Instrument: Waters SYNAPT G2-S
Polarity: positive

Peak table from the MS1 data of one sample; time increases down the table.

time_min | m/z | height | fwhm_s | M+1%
22.39 | 282.052 | 4.4e2 | 9 | -
22.39 | 584.477 | 3.3e2 | 4 | -
22.40 | 503.320 | 4.2e2 | 1 | -
22.40 | 475.245 | 4.0e2 | 3 | -
22.41 | 549.330 | 4.1e2 | 2 | -
22.41 | 435.245 | 3.0e2 | 2 | -
22.42 | 329.313 | 3.2e2 | 2 | -
22.42 | 507.320 | 5.1e2 | 3 | -
22.42 | 628.501 | 3.5e2 | 5 | -
22.43 | 479.263 | 3.5e2 | 1 | -
22.43 | 588.380 | 3.0e2 | 10 | -
22.43 | 504.322 | 3.3e2 | 4 | -
22.43 | 407.226 | 3.0e2 | 2 | -
22.44 | 474.329 | 4.6e2 | 3 | -
22.44 | 283.260 | 3.7e2 | 3 | -
22.44 | 297.083 | 3.7e2 | 11 | -
22.45 | 382.287 | 3.8e2 | 2 | -
22.46 | 317.198 | 5.4e2 | 2 | -
22.46 | 372.102 | 4.5e2 | 4 | -
22.46 | 452.325 | 3.4e2 | 3 | -
22.46 | 551.385 | 5.9e2 | 2 | 43
22.46 | 466.318 | 5.3e2 | 5 | 64
22.47 | 353.055 | 4.4e2 | 7 | -
22.47 | 355.245 | 3.6e2 | 5 | -
22.47 | 382.304 | 3.0e2 | 4 | -
22.47 | 367.928 | 5.0e2 | 1 | -
22.47 | 452.818 | 4.0e2 | 2 | -
22.48 | 445.120 | 3.5e2 | 4 | -
22.48 | 474.325 | 3.8e2 | 2 | -
22.48 | 591.381 | 3.0e2 | 2 | -
22.48 | 570.457 | 5.2e2 | 3 | -
22.48 | 242.285 | 3.4e2 | 11 | -
22.48 | 294.219 | 3.0e2 | 2 | -
22.49 | 451.320 | 6.0e2 | 6 | 64
22.49 | 433.258 | 5.9e2 | 3 | -
22.49 | 633.393 | 3.8e2 | 1 | -
22.49 | 537.372 | 3.7e2 | 1 | -
22.49 | 536.880 | 3.2e2 | 1 | -
22.49 | 317.196 | 4.8e2 | 2 | -
22.49 | 410.793 | 3.0e2 | 1 | -
22.49 | 614.482 | 3.0e2 | 4 | -
22.49 | 353.352 | 5.1e2 | 2 | -
22.49 | 562.315 | 3.1e2 | 3 | -
22.50 | 374.256 | 3.7e2 | 2 | -
22.50 | 551.387 | 3.4e2 | 4 | -
22.50 | 453.424 | 3.6e2 | 1 | -
22.50 | 530.382 | 3.5e2 | 2 | -
22.50 | 550.315 | 4.8e2 | 5 | -
22.50 | 474.318 | 3.3e2 | 3 | -
22.51 | 327.338 | 4.2e2 | 7 | -
22.51 | 545.400 | 3.5e2 | 1 | -
22.51 | 254.166 | 3.4e2 | 2 | -
22.52 | 485.111 | 3.2e2 | 1 | -
22.52 | 341.273 | 3.7e2 | 7 | -
22.52 | 254.163 | 3.0e2 | 1 | -
22.52 | 382.286 | 3.0e2 | 2 | -
22.52 | 256.966 | 3.9e2 | 2 | -
22.52 | 373.258 | 3.4e2 | 5 | -
22.52 | 549.337 | 3.3e2 | 2 | -
22.53 | 433.098 | 4.6e2 | 3 | -
22.53 | 544.306 | 4.6e2 | 7 | -
22.53 | 504.327 | 3.0e2 | 1 | -
22.53 | 382.294 | 4.4e2 | 1 | -
22.53 | 551.886 | 3.1e2 | 3 | -
22.53 | 381.802 | 3.5e2 | 1 | -
22.53 | 332.227 | 3.1e2 | 8 | -
22.54 | 490.410 | 5.9e2 | 2 | -
22.54 | 404.307 | 5.1e2 | 2 | -
22.54 | 294.218 | 4.6e2 | 2 | -
22.54 | 397.301 | 3.1e2 | 5 | -
22.55 | 499.294 | 3.0e2 | 5 | -
22.55 | 426.077 | 3.1e2 | 1 | -
22.55 | 425.076 | 5.3e2 | 10 | -
22.55 | 519.320 | 4.0e2 | 4 | -
22.55 | 410.793 | 3.3e2 | 4 | -
22.55 | 564.327 | 3.1e2 | 4 | -
22.56 | 382.292 | 4.4e2 | 3 | -
22.56 | 633.391 | 5.0e2 | 3 | -
22.56 | 526.427 | 3.1e2 | 4 | -
22.59 | 283.264 | 3.6e2 | 3 | -
22.59 | 562.316 | 3.4e2 | 6 | 50
22.60 | 388.253 | 3.3e2 | 4 | -
22.60 | 549.333 | 4.2e2 | 2 | -
22.60 | 451.319 | 5.9e2 | 2 | -
22.60 | 507.322 | 4.0e2 | 1 | -
22.60 | 229.050 | 3.4e2 | 3 | -
22.60 | 466.821 | 3.0e2 | 6 | -
22.61 | 353.357 | 3.6e2 | 3 | -
22.61 | 147.012 | 3.1e2 | 5 | -
22.62 | 526.433 | 3.0e2 | 6 | -
22.62 | 309.329 | 3.3e2 | 1 | -
22.63 | 374.257 | 3.1e2 | 1 | -
22.63 | 478.270 | 6.0e2 | 1 | -
22.63 | 474.328 | 4.4e2 | 1 | -
22.63 | 490.413 | 4.1e2 | 7 | -
22.63 | 373.254 | 3.6e2 | 3 | -
22.63 | 240.232 | 3.4e2 | 5 | -
22.63 | 427.074 | 3.2e2 | 1 | -
22.64 | 387.330 | 3.1e2 | 1 | -
22.65 | 372.756 | 4.5e2 | 2 | -
